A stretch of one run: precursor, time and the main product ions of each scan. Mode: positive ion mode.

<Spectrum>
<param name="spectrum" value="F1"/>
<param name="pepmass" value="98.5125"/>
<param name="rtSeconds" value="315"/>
<productMz>56.9655</productMz>
<abundance>1.000</abundance>
</Spectrum>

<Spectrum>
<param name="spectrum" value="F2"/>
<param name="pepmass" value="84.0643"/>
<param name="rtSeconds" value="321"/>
<productMz>56.0502</productMz>
<abundance>1.000</abundance>
</Spectrum>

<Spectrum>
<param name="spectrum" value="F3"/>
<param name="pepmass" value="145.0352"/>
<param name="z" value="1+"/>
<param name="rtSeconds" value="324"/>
<productMz>145.0350 122.0192 121.9662 104.0087 97.0079 78.9975 60.9871</productMz>
<abundance>0.161 1.000 0.062 0.042 0.126 0.062 0.042</abundance>
</Spectrum>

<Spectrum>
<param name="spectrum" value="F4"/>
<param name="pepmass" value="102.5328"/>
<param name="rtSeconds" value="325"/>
<productMz>88.0235 79.0183 70.0133 56.9655</productMz>
<abundance>0.185 0.460 0.083 1.000</abundance>
</Spectrum>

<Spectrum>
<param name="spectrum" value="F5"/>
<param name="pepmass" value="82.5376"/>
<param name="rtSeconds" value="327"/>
<productMz>70.4113 55.0549</productMz>
<abundance>1.000 0.742</abundance>
</Spectrum>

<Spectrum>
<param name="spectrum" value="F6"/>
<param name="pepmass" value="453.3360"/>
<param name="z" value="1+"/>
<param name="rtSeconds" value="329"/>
<productMz>453.3335 407.3302 201.1636 189.1636 187.1480 159.1167 145.1010 133.1011 121.1011 119.0856 107.0857 105.0701 95.0858 81.0703</productMz>
<abundance>0.566 0.780 0.747 0.676 0.624 0.639 0.666 0.634 0.623 1.000 0.756 0.725 0.846 0.564</abundance>
</Spectrum>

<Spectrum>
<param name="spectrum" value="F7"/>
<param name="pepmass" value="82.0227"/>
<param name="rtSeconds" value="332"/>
<productMz>56.9655</productMz>
<abundance>1.000</abundance>
</Spectrum>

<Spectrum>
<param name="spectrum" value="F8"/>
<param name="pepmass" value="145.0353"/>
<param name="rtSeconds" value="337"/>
<productMz>145.0352 122.0193 121.9662 97.0079 78.9976</productMz>
<abundance>0.199 1.000 0.085 0.129 0.068</abundance>
</Spectrum>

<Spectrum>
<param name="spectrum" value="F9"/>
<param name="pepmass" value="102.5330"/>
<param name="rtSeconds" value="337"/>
<productMz>88.0235 79.0184 70.0133 56.9655</productMz>
<abundance>0.199 0.364 0.090 1.000</abundance>
</Spectrum>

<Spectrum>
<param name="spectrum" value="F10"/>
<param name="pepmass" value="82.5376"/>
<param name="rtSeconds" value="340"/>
<productMz>70.2724 58.2878 55.0550</productMz>
<abundance>0.726 0.251 1.000</abundance>
</Spectrum>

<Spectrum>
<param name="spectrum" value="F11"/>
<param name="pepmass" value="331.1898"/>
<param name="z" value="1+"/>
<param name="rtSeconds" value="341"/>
<productMz>331.1859 285.1844 271.1691 267.1732 203.1062 189.0912 163.0752 161.1327 119.0853 109.1013 107.0856 105.0701 95.0859 81.0704</productMz>
<abundance>1.000 0.569 0.175 0.209 0.547 0.207 0.265 0.188 0.208 0.175 0.243 0.178 0.161 0.213</abundance>
</Spectrum>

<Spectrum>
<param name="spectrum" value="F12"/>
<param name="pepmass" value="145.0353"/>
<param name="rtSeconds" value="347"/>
<productMz>145.0352 122.0193 121.9662 97.0079 78.9974 62.9297</productMz>
<abundance>0.189 1.000 0.101 0.124 0.060 0.042</abundance>
</Spectrum>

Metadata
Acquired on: Q Exactive Plus
State: CA
Material: backyard soil
Setting: city: Ladera Ranch
Extract: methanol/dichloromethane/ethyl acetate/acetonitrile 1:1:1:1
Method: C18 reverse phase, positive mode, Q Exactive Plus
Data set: Universtiy of Oklahoma USA soils 2019
Keywords: soil, citizen science
MassIVE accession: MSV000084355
